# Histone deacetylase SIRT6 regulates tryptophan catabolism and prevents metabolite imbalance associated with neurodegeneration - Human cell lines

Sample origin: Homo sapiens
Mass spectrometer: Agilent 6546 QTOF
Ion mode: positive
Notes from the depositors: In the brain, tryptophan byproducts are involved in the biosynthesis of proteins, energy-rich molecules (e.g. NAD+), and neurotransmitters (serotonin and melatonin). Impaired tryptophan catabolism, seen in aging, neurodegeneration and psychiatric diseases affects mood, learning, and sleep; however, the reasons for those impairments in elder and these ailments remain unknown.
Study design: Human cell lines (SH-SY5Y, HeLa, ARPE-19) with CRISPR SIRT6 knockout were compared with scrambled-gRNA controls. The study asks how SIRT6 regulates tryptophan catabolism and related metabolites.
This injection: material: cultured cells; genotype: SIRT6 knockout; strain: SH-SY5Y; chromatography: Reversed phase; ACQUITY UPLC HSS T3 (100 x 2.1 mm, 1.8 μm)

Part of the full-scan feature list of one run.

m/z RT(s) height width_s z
259.064 86 5.4e4 4 -
327.051 86 4.3e4 6 -
222.029 86 4.1e4 4 -
197.101 86 3.7e4 5 -
124.037 86 3.0e4 8 -
237.996 86 2.8e4 4 -
174.938 86 2.5e4 6 -
219.083 86 2.4e4 5 -
142.948 86 2.3e4 4 -
323.994 86 2.1e4 4 -
164.930 86 2.1e4 5 -
277.989 86 2.0e4 4 -
82.945 87 1.5e5 4 -
206.894 87 1.4e5 4 -
169.058 87 1.2e5 5 -
264.014 87 9.6e4 4 -
208.891 87 8.0e4 4 -
285.995 87 6.6e4 4 -
203.053 87 4.5e4 5 -
266.011 87 3.2e4 4 -
248.999 87 2.8e4 4 -
138.906 89 1.1e5 5 -
382.767 89 2.3e4 4 -
440.725 89 1.9e4 4 -
146.165 95 9.4e4 6 -
203.223 96 6.3e4 4 -
216.922 96 5.3e4 5 -
245.233 96 4.1e4 5 -
218.920 96 1.8e4 5 -
206.894 97 9.7e4 5 -
158.165 97 6.5e4 5 -
208.891 97 6.4e4 6 -
264.852 97 5.0e4 5 -
266.849 97 4.8e4 5 -
324.808 97 4.2e4 6 -
148.935 97 3.5e4 6 -
382.767 97 3.3e4 4 -
322.811 97 3.3e4 6 -
440.725 97 2.6e4 5 -
442.722 97 2.5e4 5 -
384.764 97 2.2e4 6 -
380.769 97 2.1e4 5 -
326.805 97 2.0e4 5 -
222.868 97 1.9e4 8 -
498.683 97 1.9e4 5 -
154.059 99 1.6e5 6 -
143.031 99 1.4e5 9 1
219.026 99 1.2e5 10 1
191.040 99 1.1e5 9 -
399.144 99 9.2e4 5 1
264.014 99 7.9e4 8 -
160.034 99 6.1e4 6 -
170.032 99 5.2e4 6 -
124.037 99 4.8e4 8 -
248.999 99 4.6e4 8 -
164.029 99 4.5e4 8 -
428.699 99 3.7e4 8 -
306.957 99 3.1e4 8 -
383.116 99 3.0e4 6 -
277.948 99 2.9e4 6 -
285.995 99 2.7e4 9 -
266.011 99 2.4e4 8 -
176.040 99 2.3e4 6 -
217.993 99 2.1e4 5 -
221.988 99 2.0e4 8 -
134.019 99 2.0e4 9 -
366.913 99 2.0e4 8 -
145.047 99 1.9e4 8 -
212.017 99 1.9e4 6 -
364.916 99 1.9e4 6 -
424.871 99 1.9e4 5 -
254.824 100 1.5e5 9 -
314.779 100 1.3e5 8 -
258.818 100 9.7e4 8 -
98.919 100 9.6e4 9 -
372.738 100 8.9e4 8 -
316.776 100 8.6e4 8 -
430.696 100 8.2e4 8 -
113.021 100 8.2e4 9 -
312.782 100 8.1e4 8 -
185.042 100 7.7e4 11 -
432.693 100 7.6e4 8 -
374.735 100 7.3e4 8 -
200.859 100 6.3e4 9 -
272.794 100 6.3e4 9 -
154.026 100 5.9e4 8 -
370.741 100 5.1e4 8 -
214.836 100 4.9e4 9 -
490.652 100 4.9e4 8 -
270.797 100 4.6e4 9 -
115.037 100 4.5e4 6 -
212.839 100 4.5e4 9 -
330.753 100 4.5e4 8 -
446.670 100 4.4e4 8 -
488.655 100 4.3e4 6 -
388.711 100 4.3e4 8 -
144.048 100 4.2e4 5 -
275.951 100 4.2e4 6 -
434.690 100 4.1e4 8 -
142.901 100 4.0e4 9 -
448.667 100 4.0e4 8 -
274.792 100 3.8e4 8 -
253.969 100 3.8e4 8 -
70.065 100 3.7e4 9 -
199.033 100 3.7e4 5 -
376.732 100 3.7e4 8 -
154.880 100 3.6e4 9 -
112.896 100 3.5e4 10 -
390.708 100 3.4e4 8 -
332.750 100 3.4e4 8 -
798.415 100 3.3e4 6 -
548.611 100 3.3e4 6 -
261.011 100 3.3e4 8 -
249.155 100 3.2e4 5 -
318.773 100 3.2e4 8 -
245.113 100 3.2e4 5 -
782.442 100 3.2e4 6 -
606.568 100 3.1e4 6 -
271.965 100 3.1e4 8 -
492.649 100 3.1e4 6 -
780.445 100 3.0e4 6 -
784.439 100 2.8e4 8 -
328.756 100 2.7e4 8 -
506.625 100 2.7e4 8 -
608.566 100 2.7e4 6 -
318.970 100 2.6e4 8 -
263.146 100 2.6e4 5 -
504.629 100 2.5e4 8 -
800.412 100 2.5e4 8 -
796.418 100 2.5e4 6 -
546.613 100 2.3e4 6 -
255.967 100 2.3e4 5 -
450.664 100 2.2e4 8 -
604.572 100 2.2e4 6 -
550.608 100 2.1e4 6 -
564.584 100 2.1e4 6 -
260.815 100 2.1e4 8 -
622.542 100 2.0e4 6 -
486.658 100 2.0e4 6 -
114.893 100 2.0e4 8 -
386.714 100 2.0e4 8 -
329.924 100 1.9e4 8 -
216.833 100 1.8e4 8 -
170.042 101 1.5e5 9 1
192.024 101 8.9e4 8 -
136.048 101 6.1e4 8 -
249.983 101 3.7e4 8 -
192.032 101 3.4e4 8 -
635.140 101 2.7e4 8 -
156.877 101 2.5e4 9 -
679.104 101 2.4e4 6 -
315.142 101 2.4e4 8 -
613.158 101 2.4e4 6 -
657.122 101 2.3e4 8 -
237.996 101 2.2e4 6 -
187.108 101 2.1e4 10 -
151.035 101 1.9e4 14 -
258.933 102 1.5e5 6 -
338.101 102 1.1e5 8 1
236.951 102 8.3e4 5 -
316.892 102 8.1e4 6 -
194.967 102 7.7e4 5 -
156.042 102 7.2e4 6 -
360.083 102 7.1e4 8 -
277.967 102 7.0e4 6 -
112.037 102 6.5e4 16 -
235.983 102 5.0e4 4 -
395.881 102 4.7e4 5 -
279.964 102 4.6e4 6 -
234.025 102 4.2e4 8 -
335.926 102 4.1e4 5 -
255.985 102 4.0e4 6 -
393.884 102 4.0e4 5 -
337.923 102 4.0e4 5 -
216.948 102 3.6e4 5 -
382.065 102 3.5e4 8 -
404.047 102 3.3e4 5 -
341.148 102 3.3e4 6 -
152.022 102 3.2e4 6 -
141.067 102 3.1e4 6 -
216.014 102 2.8e4 6 -
257.982 102 2.6e4 9 -
186.016 102 1.9e4 16 -
162.050 104 1.3e5 8 -
203.150 104 1.2e5 6 -
190.993 104 8.0e4 5 -
134.027 104 8.0e4 6 -
325.143 104 5.5e4 6 -
210.079 104 5.2e4 6 -
257.147 104 2.9e4 5 -
301.111 104 2.6e4 5 -
489.953 105 1.2e5 5 1
327.158 105 1.1e5 6 -
390.010 105 1.1e5 8 1
783.042 105 6.7e4 5 -
189.087 105 6.2e4 8 -
148.133 105 6.0e4 5 -
232.061 105 5.8e4 8 -
447.969 105 5.5e4 5 -
369.249 105 5.3e4 10 1
547.912 105 4.7e4 4 -
549.909 105 4.7e4 4 -
248.035 105 4.2e4 6 -
841.001 105 4.0e4 4 -
255.059 105 3.7e4 6 -
946.977 105 3.6e4 6 -
505.928 105 3.6e4 4 -
320.091 105 3.4e4 6 -
842.999 105 3.1e4 4 -
449.966 105 2.7e4 5 -
342.073 105 2.5e4 6 -
231.098 105 2.4e4 10 -
507.924 105 2.4e4 5 -
227.064 105 2.0e4 8 -
725.084 106 1.6e5 5 1
368.029 106 1.4e5 8 -
185.032 106 1.2e5 18 -
881.031 106 1.0e5 9 1
903.013 106 8.6e4 9 1
924.995 106 8.3e4 9 1
697.093 106 5.6e4 5 -
211.069 106 4.8e4 8 -
675.112 106 4.3e4 5 -
513.138 106 4.2e4 5 -
219.097 106 3.7e4 8 -
719.075 106 3.6e4 5 -
535.120 106 2.2e4 8 -
370.026 106 2.1e4 6 -
527.102 107 1.4e5 5 -
859.049 107 1.3e5 8 1
549.084 107 1.0e5 5 -
917.110 107 5.8e4 5 -
571.066 107 5.4e4 5 -
241.079 107 4.0e4 8 -
251.070 107 3.3e4 8 -
179.048 107 2.1e4 5 -
258.980 109 1.5e5 6 -
588.045 109 1.1e5 5 1
252.972 109 1.0e5 6 -
310.112 109 9.9e4 5 -
780.073 109 9.1e4 5 1
229.154 109 8.2e4 5 -
316.938 109 7.7e4 5 -
376.059 109 6.8e4 5 -
610.027 109 6.7e4 5 1
765.975 109 6.0e4 6 -
743.993 109 4.8e4 5 -
787.957 109 4.5e4 6 -
277.977 109 4.4e4 5 -
560.055 109 4.4e4 4 -
837.067 109 4.4e4 9 1
158.045 109 4.2e4 4 -
235.993 109 4.1e4 5 -
582.037 109 4.1e4 5 -
119.083 109 3.8e4 11 -
119.097 109 3.6e4 11 -
148.097 109 3.2e4 11 -
299.960 109 2.9e4 5 -
979.989 109 2.2e4 9 -
241.154 110 7.1e4 5 -
175.108 110 5.6e4 13 -
262.128 110 5.3e4 5 -
133.032 110 4.4e4 5 -
779.082 110 3.7e4 6 -
213.123 110 3.1e4 8 -
129.018 110 2.7e4 8 -
757.101 110 2.2e4 8 -
247.129 111 1.4e5 6 1
525.061 111 7.8e4 4 -
230.096 111 6.8e4 8 -
313.074 111 6.2e4 4 -
172.040 111 4.5e4 5 -
583.019 111 3.5e4 4 -
801.064 111 3.4e4 8 -
269.111 111 3.0e4 5 -
823.047 111 2.9e4 5 -
220.071 111 2.6e4 8 -
517.065 112 1.3e5 5 -
289.931 112 1.2e5 5 -
382.997 112 1.2e5 5 -
211.987 112 1.1e5 5 -
495.083 112 1.1e5 5 -
233.969 112 1.1e5 6 -
539.046 112 1.1e5 4 -
153.100 112 1.0e5 5 -
286.027 112 1.0e5 4 -
702.990 112 9.4e4 8 1
623.024 112 8.4e4 5 -
291.928 112 7.7e4 5 -
410.004 112 7.7e4 6 -
601.042 112 6.8e4 5 -
724.972 112 6.8e4 8 1
681.008 112 6.3e4 8 1
403.996 112 6.1e4 6 -
189.988 112 6.1e4 5 -
247.946 112 5.7e4 6 -
439.155 112 5.6e4 5 -
645.006 112 5.2e4 5 -
440.955 112 5.0e4 5 -
84.044 112 5.0e4 8 -
264.045 112 4.9e4 4 -
242.063 112 4.7e4 4 -
194.958 112 4.5e4 5 -
746.954 112 4.1e4 9 -
349.886 112 3.8e4 6 -
347.889 112 3.8e4 6 -
651.142 112 3.6e4 5 -
216.029 112 2.6e4 10 -
252.077 112 2.5e4 6 -
249.943 112 2.4e4 6 -
425.978 112 2.2e4 5 -
467.963 112 2.2e4 6 -
332.095 112 2.1e4 8 -
357.079 112 2.0e4 5 -
192.961 114 1.1e5 6 -
382.014 114 8.6e4 5 -
493.982 114 8.0e4 8 1
184.058 114 7.5e4 8 -
895.017 114 7.4e4 6 1
873.035 114 6.4e4 6 1
793.069 114 6.4e4 5 -
916.998 114 5.7e4 6 -
815.051 114 5.6e4 5 -
247.016 114 5.2e4 5 -
250.920 114 3.9e4 6 -
938.981 114 3.7e4 8 -
194.048 114 3.2e4 9 -
150.977 114 3.0e4 5 -
851.053 114 2.9e4 5 -
551.940 114 2.7e4 9 -
960.962 114 2.5e4 8 -
252.917 114 2.2e4 8 -
362.985 114 1.9e4 18 -
804.913 114 1.9e4 8 -
487.974 114 1.9e4 8 -
208.935 114 1.8e4 5 -
608.088 115 4.3e4 6 -
978.995 115 3.6e4 8 -
957.013 115 3.0e4 8 -
182.081 116 1.0e5 5 -
343.053 116 8.0e4 5 -
630.070 116 7.9e4 15 1
228.027 116 7.8e4 5 -
173.092 116 7.6e4 6 -
652.052 116 7.3e4 18 1
371.043 116 6.7e4 6 -
162.076 116 4.5e4 9 -
116.078 116 3.9e4 23 -
234.034 116 3.6e4 5 -
856.056 116 3.2e4 5 -
878.038 116 3.0e4 5 -
104.071 116 2.9e4 21 -
101.060 116 2.4e4 5 -
900.020 116 2.2e4 9 -
134.081 116 2.0e4 9 -
310.096 116 2.0e4 9 -
393.025 116 1.9e4 8 -
228.098 117 9.1e4 5 -
146.092 117 6.4e4 5 -
249.054 117 4.1e4 5 -
129.066 117 3.9e4 14 -
126.066 117 2.8e4 9 -
258.110 119 1.5e5 15 1
255.097 119 7.9e4 6 -
674.034 119 4.9e4 16 1
86.096 119 4.5e4 6 -
232.025 119 4.5e4 4 -
267.108 119 4.0e4 6 -
280.092 119 3.3e4 13 -
222.029 119 2.5e4 31 -
731.992 119 2.1e4 13 -
367.142 119 2.1e4 6 -
175.119 120 6.6e4 34 -
150.112 120 5.4e4 15 -
372.545 120 3.8e4 6 -
219.134 120 3.5e4 6 -
218.987 120 2.9e4 5 -
197.005 120 2.8e4 5 -
788.046 121 1.1e5 6 1
589.922 121 7.6e4 13 1
744.082 121 7.4e4 6 1
810.028 121 7.3e4 6 1
611.904 121 6.7e4 13 1
217.118 121 5.1e4 6 -
383.536 121 4.1e4 6 2
669.862 121 3.7e4 13 -
210.089 121 3.7e4 8 -
867.986 121 3.5e4 6 1
285.279 121 3.5e4 19 -
206.152 121 2.4e4 9 -
270.058 121 2.3e4 9 -
727.821 121 2.2e4 10 -
129.102 122 1.4e5 6 -
148.080 122 1.1e5 26 1
279.229 122 9.6e4 31 1
242.642 122 8.8e4 6 2
196.865 122 8.5e4 11 -
198.862 122 8.3e4 13 -
466.013 122 8.1e4 8 -
191.040 122 7.9e4 11 -
